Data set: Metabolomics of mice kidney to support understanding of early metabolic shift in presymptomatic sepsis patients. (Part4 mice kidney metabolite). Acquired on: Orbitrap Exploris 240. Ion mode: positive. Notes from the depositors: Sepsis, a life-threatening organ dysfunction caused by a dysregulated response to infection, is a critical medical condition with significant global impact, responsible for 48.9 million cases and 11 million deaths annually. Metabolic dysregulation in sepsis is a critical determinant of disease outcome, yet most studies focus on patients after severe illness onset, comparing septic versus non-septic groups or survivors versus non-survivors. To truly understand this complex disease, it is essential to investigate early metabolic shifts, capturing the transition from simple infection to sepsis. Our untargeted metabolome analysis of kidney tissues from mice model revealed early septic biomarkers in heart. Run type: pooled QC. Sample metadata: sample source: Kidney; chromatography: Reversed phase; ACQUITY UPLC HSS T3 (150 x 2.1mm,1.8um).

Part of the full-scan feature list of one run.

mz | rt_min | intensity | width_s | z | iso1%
187.148 | 7.98 | 3.0e5 | 3 | - | -
427.317 | 7.99 | 2.9e5 | 3 | - | -
209.154 | 8.00 | 1.2e6 | 3 | - | -
236.907 | 8.00 | 3.3e5 | 74 | - | -
340.348 | 8.00 | 3.1e5 | 18 | - | -
225.196 | 8.01 | 1.3e6 | 3 | - | -
228.269 | 8.01 | 8.4e5 | 3 | - | -
213.149 | 8.01 | 2.7e5 | 15 | - | -
267.195 | 8.01 | 2.6e5 | 18 | - | -
371.241 | 8.02 | 1.3e6 | 70 | 1 | 21
361.327 | 8.02 | 7.7e5 | 19 | - | -
318.281 | 8.02 | 4.3e5 | 3 | - | -
490.265 | 8.02 | 4.1e5 | 3 | - | -
295.190 | 8.02 | 4.0e5 | 3 | - | -
355.246 | 8.02 | 3.0e5 | 3 | - | -
297.242 | 8.02 | 2.8e5 | 5 | - | -
181.122 | 8.02 | 2.7e5 | 5 | - | -
339.215 | 8.02 | 2.6e5 | 3 | - | -
285.206 | 8.02 | 2.4e5 | 7 | - | -
299.062 | 8.03 | 6.9e5 | 7 | - | -
376.298 | 8.03 | 6.8e5 | 20 | - | -
297.046 | 8.03 | 2.4e5 | 7 | - | -
198.185 | 8.05 | 7.3e5 | 3 | - | -
288.290 | 8.06 | 9.0e5 | 7 | 1 | 21
227.201 | 8.07 | 7.7e5 | 3 | - | -
384.275 | 8.07 | 3.2e5 | 5 | - | -
210.185 | 8.07 | 2.4e5 | 3 | - | -
302.269 | 8.08 | 1.5e6 | 3 | - | -
437.194 | 8.08 | 5.8e5 | 3 | - | -
446.254 | 8.08 | 5.5e5 | 3 | - | -
119.085 | 8.08 | 5.3e5 | 4 | - | -
341.305 | 8.08 | 4.3e5 | 11 | 1 | 28
184.170 | 8.08 | 3.6e5 | 3 | - | -
173.154 | 8.08 | 3.5e5 | 5 | - | -
319.175 | 8.08 | 3.1e5 | 3 | - | -
281.138 | 8.08 | 2.6e5 | 3 | - | -
381.298 | 8.09 | 2.0e6 | 11 | 1 | 25
249.206 | 8.09 | 1.7e6 | 5 | 1 | 15
219.138 | 8.09 | 8.8e5 | 3 | - | -
254.212 | 8.09 | 4.7e5 | 4 | - | -
369.384 | 8.09 | 3.9e5 | 12 | - | -
271.188 | 8.09 | 3.1e5 | 4 | - | -
359.316 | 8.10 | 7.6e5 | 11 | - | -
272.222 | 8.10 | 2.6e5 | 3 | - | -
230.248 | 8.11 | 8.2e5 | 3 | - | -
214.253 | 8.11 | 5.1e5 | 3 | - | -
217.122 | 8.11 | 5.0e5 | 4 | - | -
225.128 | 8.12 | 4.9e5 | 3 | - | -
331.217 | 8.12 | 3.3e5 | 3 | - | -
283.188 | 8.12 | 3.1e5 | 3 | - | -
171.102 | 8.13 | 1.9e6 | 3 | - | -
129.055 | 8.13 | 8.2e5 | 2 | - | -
189.112 | 8.13 | 7.6e5 | 3 | - | -
430.347 | 8.13 | 6.3e5 | 3 | - | -
253.180 | 8.13 | 4.2e5 | 6 | - | -
143.070 | 8.13 | 4.0e5 | 3 | - | -
377.301 | 8.13 | 3.2e5 | 7 | - | -
101.060 | 8.13 | 2.6e5 | 5 | - | -
227.164 | 8.14 | 2.0e6 | 4 | 1 | 13
209.154 | 8.14 | 1.6e6 | 4 | 1 | 14
249.146 | 8.14 | 8.8e5 | 4 | - | -
706.328 | 8.14 | 4.9e5 | 3 | - | -
177.127 | 8.14 | 4.6e5 | 4 | - | -
200.237 | 8.14 | 3.3e5 | 3 | - | -
153.127 | 8.14 | 3.2e5 | 5 | - | -
219.174 | 8.14 | 3.0e5 | 5 | - | -
253.141 | 8.14 | 2.9e5 | 4 | - | -
149.132 | 8.14 | 2.5e5 | 3 | - | -
221.117 | 8.16 | 1.3e6 | 3 | - | -
278.209 | 8.16 | 1.2e6 | 3 | 1 | 16
290.269 | 8.16 | 1.2e6 | 3 | - | -
135.080 | 8.16 | 1.1e6 | 3 | - | -
277.180 | 8.16 | 9.3e5 | 3 | - | -
310.235 | 8.16 | 8.4e5 | 3 | - | -
149.096 | 8.16 | 6.0e5 | 3 | - | -
201.127 | 8.16 | 4.7e5 | 3 | - | -
149.060 | 8.16 | 4.1e5 | 3 | - | -
135.117 | 8.16 | 3.6e5 | 5 | - | -
294.206 | 8.16 | 3.5e5 | 3 | - | -
237.185 | 8.16 | 2.7e5 | 14 | - | -
387.193 | 8.18 | 4.0e5 | 3 | - | -
347.126 | 8.22 | 1.3e6 | 4 | 1 | 23
97.076 | 8.22 | 1.2e6 | 92 | - | -
311.128 | 8.22 | 5.2e5 | 3 | - | -
223.075 | 8.22 | 3.2e5 | 3 | - | -
363.099 | 8.22 | 3.0e5 | 5 | - | -
451.353 | 8.22 | 2.8e5 | 3 | - | -
230.248 | 8.23 | 4.4e5 | 5 | - | -
149.023 | 8.24 | 1.5e6 | 4 | - | -
177.055 | 8.24 | 7.5e5 | 3 | - | -
237.079 | 8.24 | 4.7e5 | 5 | - | -
251.128 | 8.24 | 4.7e5 | 3 | - | -
163.039 | 8.24 | 4.5e5 | 4 | - | -
129.127 | 8.24 | 3.3e5 | 3 | - | -
645.401 | 8.25 | 1.1e6 | 3 | - | -
239.162 | 8.25 | 1.0e6 | 4 | - | -
111.117 | 8.25 | 9.3e5 | 5 | - | -
263.082 | 8.25 | 5.1e5 | 3 | - | -
203.143 | 8.25 | 4.6e5 | 3 | - | -
601.375 | 8.27 | 1.7e6 | 3 | - | -
